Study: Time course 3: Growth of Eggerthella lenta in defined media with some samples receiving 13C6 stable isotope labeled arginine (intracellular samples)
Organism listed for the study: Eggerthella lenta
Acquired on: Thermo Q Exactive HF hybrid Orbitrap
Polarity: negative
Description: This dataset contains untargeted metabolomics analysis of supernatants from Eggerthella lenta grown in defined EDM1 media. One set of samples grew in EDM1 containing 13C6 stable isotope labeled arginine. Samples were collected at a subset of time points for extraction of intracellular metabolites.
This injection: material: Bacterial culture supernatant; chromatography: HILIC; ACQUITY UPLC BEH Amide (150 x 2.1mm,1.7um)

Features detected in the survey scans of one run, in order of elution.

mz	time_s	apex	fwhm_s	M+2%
83.9306	426	2.2e4	2	-
89.0245	427	2.1e5	26	-
100.9146	427	1.2e5	3	-
313.9742	427	3.2e4	4	-
297.9739	427	3.1e4	4	-
280.9085	427	3.0e4	19	-
84.9385	427	2.8e4	2	-
142.9985	427	2.7e4	3	-
364.8699	427	2.6e4	8	-
108.9020	427	2.3e4	12	-
161.0456	427	1.9e4	16	-
488.9380	427	1.7e4	5	-
270.8798	427	1.4e4	10	-
147.9473	427	1.4e4	9	-
84.0091	427	1.4e4	21	-
128.9283	427	1.4e4	5	-
231.0124	428	1.8e5	4	-
491.1941	428	1.8e5	3	-
317.0210	428	1.5e5	3	-
187.0225	428	1.1e5	3	-
228.0182	428	1.0e5	3	-
94.9807	428	9.8e4	4	-
404.1095	428	9.4e4	3	-
168.0123	428	8.8e4	3	-
68.9958	428	8.8e4	7	-
326.0941	428	8.3e4	3	-
103.9203	428	8.2e4	3	-
165.0225	428	7.4e4	4	-
87.9254	428	6.8e4	3	-
172.9580	428	6.2e4	3	-
358.1039	428	6.1e4	3	-
241.0049	428	5.8e4	4	-
214.0097	428	5.5e4	3	-
145.9498	428	5.5e4	16	-
145.9309	428	5.1e4	4	-
316.1094	428	5.0e4	3	-
184.0283	428	4.9e4	3	-
363.1072	428	4.8e4	5	-
168.9811	428	4.8e4	5	-
122.9756	428	4.6e4	4	-
128.0717	428	4.3e4	5	-
142.9817	428	3.9e4	5	-
404.9768	428	3.9e4	3	-
105.9894	428	3.8e4	23	-
358.8516	428	3.7e4	18	-
211.0155	428	3.6e4	3	-
303.9725	428	3.3e4	5	-
218.9635	428	3.1e4	3	-
447.0690	428	3.1e4	3	-
293.1763	428	3.0e4	4	-
214.9352	428	2.9e4	6	-
235.0726	428	2.8e4	3	-
402.1105	428	2.7e4	4	-
490.0662	428	2.7e4	3	-
445.1886	428	2.6e4	3	-
301.9719	428	2.6e4	5	-
273.0148	428	2.4e4	3	-
300.9730	428	2.4e4	5	-
281.9502	428	2.3e4	3	-
308.9979	428	2.2e4	3	-
305.9749	428	2.2e4	4	-
358.9716	428	2.1e4	3	-
161.0092	428	2.0e4	3	-
215.0087	428	2.0e4	4	-
101.9414	428	1.9e4	7	-
264.9812	428	1.8e4	4	-
187.8888	428	1.8e4	7	-
302.9735	428	1.7e4	3	-
126.0309	428	1.7e4	40	-
442.9330	428	1.7e4	3	-
119.0170	428	1.6e4	4	-
85.9466	428	1.4e4	9	-
276.0182	428	1.1e5	6	-
219.9502	428	2.3e4	9	-
365.1027	428	2.1e4	4	-
189.9317	428	2.0e4	13	-
134.0083	428	1.7e4	5	-
248.9868	428	1.5e4	6	-
278.0182	429	2.7e4	11	-
180.9310	429	2.2e4	20	-
182.8967	429	2.0e4	14	-
200.8900	430	6.8e4	21	-
232.9317	430	5.1e4	6	-
190.8884	430	3.3e4	7	-
285.0312	430	2.0e4	5	-
192.8904	430	1.4e4	7	-
115.9159	431	6.7e4	10	-
116.9449	431	1.9e4	5	-
128.9872	431	1.3e4	6	-
144.9543	432	8.8e4	14	-
144.8898	432	7.1e4	4	-
144.9136	432	2.1e4	13	-
119.9076	433	7.1e4	9	-
272.8205	433	4.4e4	11	-
300.8155	433	1.6e4	8	-
276.8901	433	1.5e4	8	-
192.8585	433	1.4e4	11	-
110.8991	433	1.3e4	14	-
100.9297	434	6.0e4	12	-
207.9313	434	2.1e4	26	-
172.8680	434	1.6e4	7	-
162.9399	434	1.4e4	20	-
115.8981	435	1.7e5	12	-
126.8810	435	1.4e4	9	-
328.8104	435	1.8e5	8	-
285.9088	435	5.3e4	9	-
136.8628	435	2.6e4	6	-
170.8709	435	2.5e4	7	-
121.9046	435	2.3e4	10	-
330.8089	435	2.2e4	9	-
164.8976	435	2.2e4	10	-
215.8687	435	2.1e4	8	-
162.8391	435	2.0e4	6	-
217.8656	435	1.9e4	4	-
84.9386	435	1.7e4	4	-
128.0097	435	1.6e4	11	-
342.8778	435	1.5e4	12	-
163.8974	436	1.7e5	9	-
132.8679	436	5.7e4	19	-
165.8944	436	5.6e4	8	-
335.8915	436	4.1e4	8	-
217.8801	436	2.6e4	10	-
219.8456	436	2.4e4	6	-
326.8160	436	2.0e4	9	-
148.9187	436	1.7e4	9	-
221.8426	436	1.6e4	4	-
192.9289	437	7.5e4	9	-
112.9992	437	4.2e4	28	-
225.8975	437	2.3e4	20	-
267.8481	437	2.2e4	6	-
188.9333	437	2.0e4	8	-
135.8948	438	2.1e5	6	-
137.8919	438	6.8e4	22	-
180.8997	438	5.3e4	14	-
244.8488	438	5.1e4	8	-
312.8363	438	4.1e4	5	-
265.8512	438	3.6e4	6	-
329.8105	438	3.5e4	8	-
155.8657	438	3.0e4	7	-
196.9471	438	2.5e4	23	-
190.8612	438	2.5e4	16	-
138.8901	438	2.2e4	21	-
192.9002	438	1.9e4	6	-
200.8590	438	1.0e5	8	-
132.9002	438	9.9e4	22	-
194.9243	438	3.3e4	10	-
134.9227	438	3.0e4	10	-
255.8222	438	2.9e4	5	-
257.8194	438	2.8e4	4	-
201.8592	438	2.6e4	7	-
160.8421	438	2.3e4	7	-
90.9336	438	2.3e4	25	-
229.8744	438	2.2e4	8	-
164.0354	438	1.5e4	53	-
129.9363	440	1.1e5	29	-
183.9344	440	3.4e4	19	-
175.9303	440	1.4e4	10	-
114.9341	440	2.0e5	24	-
157.9313	440	1.5e5	10	-
132.9235	440	1.1e5	26	-
75.0088	440	1.1e5	14	-
146.9275	440	9.9e4	28	-
83.9308	440	4.2e4	7	-
174.9340	440	3.9e4	8	-
84.9386	440	2.7e4	3	-
119.9243	440	2.6e4	30	-
95.9762	440	2.0e4	34	-
145.9560	440	1.9e4	8	-
136.8986	440	1.7e4	22	-
192.8904	440	1.6e4	4	-
130.9440	440	1.4e4	6	-
334.9774	441	2.0e5	3	-
293.9743	441	1.7e5	5	-
232.9313	441	1.6e5	5	-
442.0178	441	1.5e5	2	-
288.9720	441	1.1e5	4	-
195.9059	441	1.1e5	17	-
266.9431	441	9.4e4	4	-
229.9374	441	8.3e4	5	-
396.0120	441	8.3e4	3	-
176.0024	441	8.0e4	4	-
172.9580	441	8.0e4	3	-
248.9690	441	7.2e4	4	-
292.9666	441	6.8e4	5	-
399.0203	441	6.4e4	4	-
236.9529	441	4.9e4	4	-
245.9747	441	4.4e4	3	-
302.9880	441	4.3e4	4	-
204.9791	441	3.6e4	4	-
192.9114	441	3.4e4	5	-
218.9635	441	3.3e4	4	-
338.9719	441	3.3e4	5	-
268.9402	441	3.3e4	4	-
185.9686	441	3.1e4	3	-
258.9614	441	2.7e4	4	-
186.8881	441	2.5e4	5	-
233.0214	441	2.3e4	4	-
186.9340	441	1.9e4	4	-
216.0311	441	1.9e4	6	-
116.2729	441	1.8e4	12	-
